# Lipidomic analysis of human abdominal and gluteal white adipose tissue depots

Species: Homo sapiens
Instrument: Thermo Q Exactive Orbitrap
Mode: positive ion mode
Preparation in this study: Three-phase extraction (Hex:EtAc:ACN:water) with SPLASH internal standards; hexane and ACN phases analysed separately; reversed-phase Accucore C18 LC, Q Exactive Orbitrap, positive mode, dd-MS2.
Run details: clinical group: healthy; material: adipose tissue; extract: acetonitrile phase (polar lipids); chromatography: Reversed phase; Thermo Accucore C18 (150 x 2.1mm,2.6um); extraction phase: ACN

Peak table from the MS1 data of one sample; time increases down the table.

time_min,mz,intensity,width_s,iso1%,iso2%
18.88,544.424,8.6e4,868,-,-
18.92,896.770,4.1e5,19,70,25
18.92,901.728,3.7e5,21,62,-
18.92,917.701,9.6e4,11,-,-
18.92,839.753,7.2e4,254,-,-
18.97,281.212,6.7e4,342,-,-
19.01,453.399,6.8e4,98,-,-
19.06,875.712,3.5e5,16,58,-
19.06,870.757,3.5e5,19,64,27
19.06,439.151,1.2e5,943,-,-
19.06,483.648,6.0e4,16,-,-
19.06,475.310,5.9e4,29,-,-
19.06,269.175,5.4e4,19,-,-
19.10,785.665,2.4e5,40,-,-
19.10,880.761,7.9e4,308,-,-
19.10,585.530,6.1e4,35,-,-
19.10,532.441,5.2e4,24,-,-
19.10,470.334,5.1e4,21,-,-
19.15,342.264,5.7e4,27,-,-
19.19,1143.372,3.3e5,11,111,71
19.19,1142.371,2.8e5,11,-,-
19.19,832.740,1.1e5,45,-,-
19.19,507.860,5.5e4,21,-,-
19.23,459.303,6.4e4,64,-,-
19.28,267.232,6.1e4,35,-,-
19.32,754.693,1.7e5,40,46,-
19.32,759.648,1.4e5,37,-,-
19.32,837.695,9.4e4,43,-,-
19.37,780.709,3.0e5,37,53,-
19.37,786.668,1.3e5,40,-,-
19.37,878.746,1.0e5,392,-,-
19.37,439.316,7.7e4,19,-,-
19.37,833.744,7.2e4,21,-,-
19.37,504.860,6.4e4,32,-,-
19.37,289.178,5.2e4,16,-,-
19.37,383.316,4.6e4,19,-,-
19.41,811.681,2.3e5,40,61,-
19.41,922.789,8.3e4,16,-,-
19.41,500.396,5.7e4,16,-,-
19.46,806.725,2.5e5,40,64,-
19.46,927.743,7.7e4,13,-,-
19.46,464.895,7.3e4,352,-,-
19.46,553.461,7.0e4,82,-,-
19.54,285.299,7.2e4,114,-,-
19.54,578.375,6.3e4,24,-,-
19.54,429.844,5.9e4,43,-,-
19.54,272.223,5.8e4,43,-,-
19.54,359.206,5.0e4,32,-,-
19.59,816.570,6.6e4,64,-,-
19.59,924.788,6.2e4,35,-,-
19.59,762.822,5.8e4,21,-,-
19.63,841.669,2.4e5,32,-,-
19.68,683.602,1.5e5,29,-,-
19.68,402.825,7.2e4,64,-,-
19.68,432.281,7.1e4,741,-,-
19.68,593.443,6.9e4,64,-,-
19.68,879.821,6.4e4,16,-,-
19.68,648.464,5.8e4,35,-,-
19.68,358.368,5.5e4,29,-,-
19.72,867.685,4.3e5,13,57,-
19.72,919.715,2.7e5,19,64,-
19.72,815.655,1.9e5,16,59,-
19.72,926.820,1.0e5,13,-,-
19.72,461.328,7.0e4,61,-,-
19.77,450.358,5.0e4,24,-,-
19.81,631.810,6.6e4,229,-,-
19.86,842.672,1.4e5,32,-,-
19.86,269.175,6.7e4,91,-,-
19.86,328.257,6.1e4,72,-,-
19.90,773.664,5.8e5,13,53,-
19.90,893.700,3.4e5,19,59,29
19.99,710.630,6.1e4,29,-,-
19.99,383.316,5.5e4,27,-,-
19.99,416.355,5.2e4,13,-,-
20.03,371.328,6.3e4,96,-,-
20.03,342.264,5.4e4,24,-,-
20.08,922.789,1.3e5,11,-,-
20.08,541.451,5.5e4,27,-,-
20.12,493.123,1.1e5,863,-,-
20.12,263.165,6.3e4,53,-,-
20.17,319.225,6.3e4,101,-,-
20.21,837.738,6.9e4,45,-,-
20.25,865.727,2.4e5,19,50,-
20.25,429.844,6.8e4,37,-,-
20.25,553.461,6.3e4,40,-,-
20.25,740.641,6.2e4,56,-,-
20.25,358.369,5.7e4,32,-,-
20.30,737.556,4.1e5,16,50,-
20.30,860.772,2.5e5,21,67,-
20.30,732.601,2.1e5,13,-,-
20.30,814.699,2.0e5,45,-,-
20.30,908.791,6.0e4,35,-,-
20.34,924.804,1.7e5,19,63,-
20.34,906.827,6.0e4,19,-,-
20.34,363.294,5.1e4,21,-,-
20.39,929.759,1.2e5,27,83,-
20.39,340.931,6.6e4,59,-,-
20.43,834.756,3.4e5,43,62,-
20.43,839.711,2.7e5,37,61,-
20.43,818.782,6.1e4,48,-,-
20.43,426.843,5.3e4,21,-,-
20.48,782.724,4.0e5,19,53,-
20.48,787.679,3.2e5,19,54,-
20.48,904.754,1.3e5,19,-,-
20.48,408.919,6.6e4,93,-,-
20.48,306.243,6.2e4,29,-,-
20.52,813.695,3.7e5,45,-,-
20.56,808.740,4.2e5,45,61,-
20.56,267.159,6.7e4,154,-,-
20.56,500.396,6.5e4,67,-,-
20.65,928.833,2.6e5,16,68,-
20.65,475.311,6.8e4,83,-,-
20.65,358.854,6.7e4,21,-,-
20.65,619.353,6.3e4,21,-,-
20.70,490.375,8.1e4,51,-,-
20.70,486.380,6.6e4,75,-,-
20.74,464.375,7.7e4,330,-,-
20.74,421.890,6.2e4,24,-,-
20.79,926.817,1.6e5,24,67,-
20.79,514.877,8.3e4,51,-,-
20.79,558.437,6.6e4,85,-,-
20.79,289.178,6.3e4,62,-,-
20.79,369.429,6.2e4,56,-,-
20.79,740.641,6.0e4,40,-,-
20.83,903.818,4.0e5,24,38,-
20.83,947.729,1.4e5,11,-,-
20.83,931.773,1.2e5,21,60,-
20.83,787.843,9.5e4,639,-,-
20.83,623.305,7.7e4,319,-,-
20.83,593.443,7.4e4,51,-,-
20.83,402.825,6.9e4,80,-,-
20.83,272.223,5.8e4,29,-,-
20.88,843.685,5.0e5,16,58,-
20.88,769.527,2.7e5,11,47,-
20.88,764.573,1.3e5,13,-,-
20.88,549.489,9.2e4,176,-,-
20.88,523.473,7.0e4,88,-,-
20.88,863.754,6.4e4,27,-,-
20.92,730.585,4.5e5,16,54,-
20.92,713.558,1.9e5,16,-,-
20.92,896.797,7.4e4,56,-,-
20.92,356.289,7.3e4,282,-,-
20.92,832.242,6.9e4,19,-,-
20.92,340.930,6.6e4,16,-,-
20.92,566.571,6.3e4,24,-,-
20.97,760.586,5.7e5,16,-,-
20.97,446.889,1.2e5,820,-,-
20.97,378.901,1.0e5,741,-,-
20.97,371.327,7.8e4,213,-,-
20.97,710.629,5.8e4,40,-,-
21.01,385.179,1.2e5,980,-,-
21.01,752.641,7.0e4,264,-,-
21.01,561.111,6.7e4,157,-,-
21.01,541.451,6.0e4,35,-,-
21.06,888.803,2.3e5,19,61,-
21.06,893.758,1.6e5,29,-,-
21.06,372.136,6.0e4,51,-,-
21.06,752.791,5.5e4,40,-,-
21.10,817.670,1.4e5,11,-,-
21.15,837.738,7.5e4,43,-,-
21.15,908.794,6.3e4,19,-,-
21.19,257.137,8.0e4,770,-,-
21.19,362.291,6.9e4,200,-,-
21.19,659.516,4.9e4,13,-,-
21.24,862.787,5.7e5,16,63,-
21.24,867.743,4.3e5,16,60,-
21.24,383.316,7.2e4,40,-,-
21.24,514.876,7.1e4,337,-,-
21.24,266.173,7.1e4,247,-,-
21.24,738.626,5.7e4,40,-,-
21.24,470.334,5.2e4,29,-,-
21.32,342.264,5.9e4,27,-,-
21.32,593.600,5.5e4,21,-,-
21.37,468.816,6.1e4,16,-,-
21.41,836.772,4.9e5,27,61,16
21.41,841.727,4.2e5,27,58,19
21.41,282.280,5.7e4,16,-,-
21.41,287.242,5.2e4,35,-,-
21.46,461.329,6.1e4,16,-,-
21.50,553.461,6.1e4,45,-,-
21.55,514.410,7.0e4,53,-,-
21.55,522.386,5.6e4,45,-,-
21.59,930.849,2.6e5,13,84,-
21.63,810.755,4.2e5,19,59,-
21.63,815.711,3.4e5,19,66,-
21.63,928.834,2.4e5,16,61,-
21.63,933.791,1.7e5,16,65,-
21.63,896.798,6.8e4,27,-,-
21.63,699.797,5.9e4,21,-,-
21.63,358.368,5.8e4,32,-,-
21.68,777.814,9.3e4,606,-,-
21.68,507.139,8.5e4,656,-,-
21.68,642.533,7.6e4,890,-,-
21.68,615.579,5.6e4,35,-,-
21.72,905.833,4.8e5,24,40,-
21.72,500.396,7.2e4,422,-,-
21.72,640.588,6.3e4,51,-,-
21.77,949.745,1.5e5,11,-,-
21.77,578.523,6.1e4,37,-,-
21.77,701.256,5.6e4,56,-,-
21.77,461.366,5.3e4,29,-,-
21.81,476.331,6.5e4,203,-,-
21.81,297.206,5.9e4,24,-,-
21.81,372.167,5.5e4,27,-,-
21.86,258.136,6.2e4,56,-,-
21.90,863.753,8.0e4,19,-,-
21.90,552.508,6.1e4,64,-,-
21.90,536.803,5.8e4,24,-,-
21.94,871.716,6.3e5,13,57,22
21.94,665.462,7.7e4,226,-,-
21.94,680.584,6.9e4,53,-,-
21.94,342.264,6.7e4,27,-,-
21.94,267.232,6.3e4,61,-,-
21.94,821.745,6.1e4,32,-,-
21.94,303.158,5.4e4,29,-,-
22.03,425.135,1.5e5,932,-,-
22.03,461.328,6.3e4,27,-,-
22.03,275.201,5.9e4,24,-,-
22.03,593.599,5.7e4,21,-,-
22.08,754.620,5.2e4,21,-,-
22.12,740.640,6.8e4,59,-,-
22.12,845.801,5.8e4,74,-,-
22.12,436.858,5.0e4,13,-,-
22.17,893.801,1.1e5,1135,-,-
22.17,832.242,6.1e4,136,-,-
22.17,490.375,5.9e4,35,-,-
22.21,845.700,1.2e5,11,-,-
22.21,372.136,6.0e4,48,-,-
22.25,890.819,1.9e5,19,68,-
22.25,895.774,1.4e5,21,-,-
22.25,415.106,5.9e4,77,-,-
22.30,335.221,6.7e4,16,-,-
22.30,261.222,5.3e4,88,-,-
22.39,838.787,1.7e5,45,56,-
22.39,843.743,1.3e5,45,70,-
22.39,363.172,5.2e4,29,-,-
22.39,593.443,4.8e4,21,-,-
22.43,272.222,6.2e4,21,-,-
22.43,643.836,5.3e4,24,-,-
22.48,864.803,1.7e5,45,63,-
22.48,869.758,1.3e5,37,66,-
22.48,295.213,6.0e4,48,-,-
22.52,930.850,2.1e5,13,75,-
22.52,935.806,1.9e5,16,59,-
22.52,558.437,5.9e4,53,-,-
22.52,287.242,5.0e4,35,-,-
22.56,341.269,7.3e4,16,-,-
22.56,402.358,4.8e4,13,-,-
22.61,369.264,5.7e4,11,-,-
22.65,514.410,7.1e4,56,-,-
22.65,465.362,6.1e4,32,-,-
22.74,335.257,6.1e4,29,-,-
22.74,565.820,5.5e4,24,-,-
22.79,925.763,2.1e5,13,58,-
22.79,635.881,5.9e4,21,-,-
22.79,335.221,5.8e4,32,-,-
22.79,369.429,5.6e4,21,-,-
22.79,327.217,5.1e4,16,-,-
22.83,252.204,6.1e4,120,-,-
22.83,383.316,5.7e4,80,-,-
22.92,688.522,6.3e4,21,-,-
22.92,640.589,6.0e4,35,-,-
22.92,490.376,4.9e4,13,-,-
22.96,523.473,6.0e4,24,-,-
22.96,532.386,5.6e4,80,-,-
23.01,899.747,1.4e5,11,68,-
23.01,448.351,5.0e4,24,-,-
23.05,685.494,6.8e4,66,-,-
23.05,379.253,6.0e4,40,-,-
23.05,406.954,5.5e4,64,-,-
23.05,593.599,5.0e4,37,-,-
23.10,740.640,6.4e4,27,-,-
23.10,461.366,6.1e4,24,-,-
23.10,436.859,5.7e4,45,-,-
23.10,333.335,5.3e4,24,-,-
23.14,385.211,6.4e4,13,-,-
23.18,863.754,5.8e4,40,-,-
23.23,680.584,6.0e4,43,-,-
23.23,261.222,5.4e4,16,-,-
23.27,852.802,4.0e5,19,59,18
23.27,857.758,2.8e5,16,61,-
23.27,606.788,5.5e4,42,-,-
23.32,371.102,7.3e4,101,-,-
23.32,275.201,5.0e4,16,-,-
23.32,297.207,4.9e4,27,-,-
23.36,274.882,5.4e4,40,-,-
23.54,687.203,5.7e4,74,-,-
23.54,299.186,4.8e4,24,-,-
23.58,475.311,6.7e4,133,-,-
23.58,478.179,6.1e4,162,-,-
23.58,876.736,5.3e4,19,-,-
23.58,417.302,5.2e4,16,-,-
23.63,365.278,7.1e4,295,-,-
23.63,752.641,6.5e4,199,-,-
23.63,272.223,5.9e4,77,-,-
23.63,829.727,5.3e4,13,-,-
23.67,306.243,5.6e4,69,-,-
23.72,932.866,9.6e4,11,-,-
23.72,937.821,7.9e4,11,-,-
23.76,696.579,9.1e4,1013,-,-
23.76,450.358,6.7e4,19,-,-
23.76,615.579,6.3e4,128,-,-
23.76,497.832,5.1e4,72,-,-
23.80,635.881,5.6e4,16,-,-
23.80,821.745,4.9e4,29,-,-
23.85,415.107,6.2e4,50,-,-
23.85,490.376,5.3e4,50,-,-
23.89,680.584,7.0e4,45,-,-
23.89,648.464,6.7e4,133,-,-
23.89,852.732,6.5e4,27,-,-
23.89,295.213,5.7e4,64,-,-
23.94,565.820,5.6e4,48,-,-
23.98,906.854,2.2e5,16,67,-
23.98,911.806,1.9e5,13,-,-
23.98,416.374,6.7e4,104,-,-
23.98,672.527,6.7e4,88,-,-
23.98,351.253,5.3e4,29,-,-
24.03,356.389,5.9e4,45,-,-
24.07,528.913,5.3e4,37,-,-
24.07,561.111,5.1e4,37,-,-
24.07,385.211,5.1e4,19,-,-
24.11,688.522,6.4e4,45,-,-
24.11,302.233,5.6e4,19,-,-
24.11,286.908,5.1e4,32,-,-
24.25,846.755,5.9e4,32,-,-
24.25,294.241,5.9e4,98,-,-
24.29,880.832,1.1e5,19,-,-
24.29,567.893,7.8e4,505,-,-
24.29,461.366,5.9e4,72,-,-
24.29,701.255,5.7e4,53,-,-
24.29,406.954,5.2e4,16,-,-
24.34,352.984,5.5e4,19,-,-
24.38,489.877,5.9e4,56,-,-
24.42,303.159,5.2e4,35,-,-
24.42,408.918,5.1e4,69,-,-
24.42,333.335,4.9e4,29,-,-
24.47,282.280,6.6e4,69,-,-
24.51,315.273,6.2e4,21,-,-
24.51,863.754,6.2e4,48,-,-
24.51,450.359,5.9e4,40,-,-
24.51,894.811,5.5e4,37,-,-
24.56,855.829,6.3e4,64,-,-
24.56,363.172,5.9e4,42,-,-
24.60,585.530,9.1e4,787,-,-
24.60,876.736,6.4e4,40,-,-
24.60,362.291,6.2e4,85,-,-
24.60,497.832,6.1e4,43,-,-
24.60,615.579,5.1e4,50,-,-
24.65,342.264,6.2e4,122,-,-
24.65,699.797,6.0e4,53,-,-
24.65,504.321,5.8e4,32,-,-
24.65,474.343,5.6e4,32,-,-
24.65,302.233,5.4e4,24,-,-
24.69,514.410,5.9e4,82,-,-
24.69,767.785,5.6e4,37,-,-
24.69,556.944,4.6e4,21,-,-
24.73,518.370,5.6e4,13,-,-
24.78,838.839,1.5e5,548,-,-
24.78,371.327,6.2e4,141,-,-
24.82,593.599,5.1e4,21,-,-
24.87,499.906,1.0e5,518,-,-
24.87,356.389,5.9e4,32,-,-
24.87,852.732,5.2e4,40,-,-
24.87,341.094,4.6e4,32,-,-
24.91,770.852,2.4e5,516,-,-
24.91,363.930,1.1e5,687,-,-
24.91,740.640,6.5e4,72,-,-
24.91,774.275,5.1e4,21,-,-
24.91,305.173,5.1e4,13,-,-
24.96,964.785,6.9e4,127,-,-
24.96,845.801,6.5e4,122,-,-
24.96,558.437,6.3e4,125,-,-
24.96,640.589,6.3e4,106,-,-
24.96,303.290,4.6e4,16,-,-
25.00,476.331,6.1e4,58,-,-
25.00,674.775,5.4e4,32,-,-
25.00,335.257,5.2e4,35,-,-
25.04,904.832,5.3e4,29,-,-
25.09,906.828,7.4e4,146,-,-
25.09,252.204,6.2e4,32,-,-
25.09,974.813,5.0e4,27,-,-
25.13,474.941,8.5e4,540,-,-
25.13,460.925,8.0e4,521,-,-
25.13,351.253,5.9e4,24,-,-
25.18,532.385,6.0e4,29,-,-
25.22,702.865,3.4e5,593,-,-
25.22,490.375,5.5e4,42,-,-
25.22,313.098,5.4e4,53,-,-
25.27,896.798,9.0e4,239,-,-
25.27,762.821,8.7e4,391,-,-
25.27,710.630,6.4e4,32,-,-
25.31,504.321,5.7e4,24,-,-
25.31,299.148,5.4e4,24,-,-
25.35,672.779,6.3e4,32,-,-
25.35,830.808,5.3e4,27,-,-
25.40,275.201,6.0e4,24,-,-
25.40,754.620,5.2e4,24,-,-
25.44,855.742,6.1e4,24,-,-
25.44,420.969,5.9e4,53,-,-
25.49,421.889,7.4e4,311,-,-
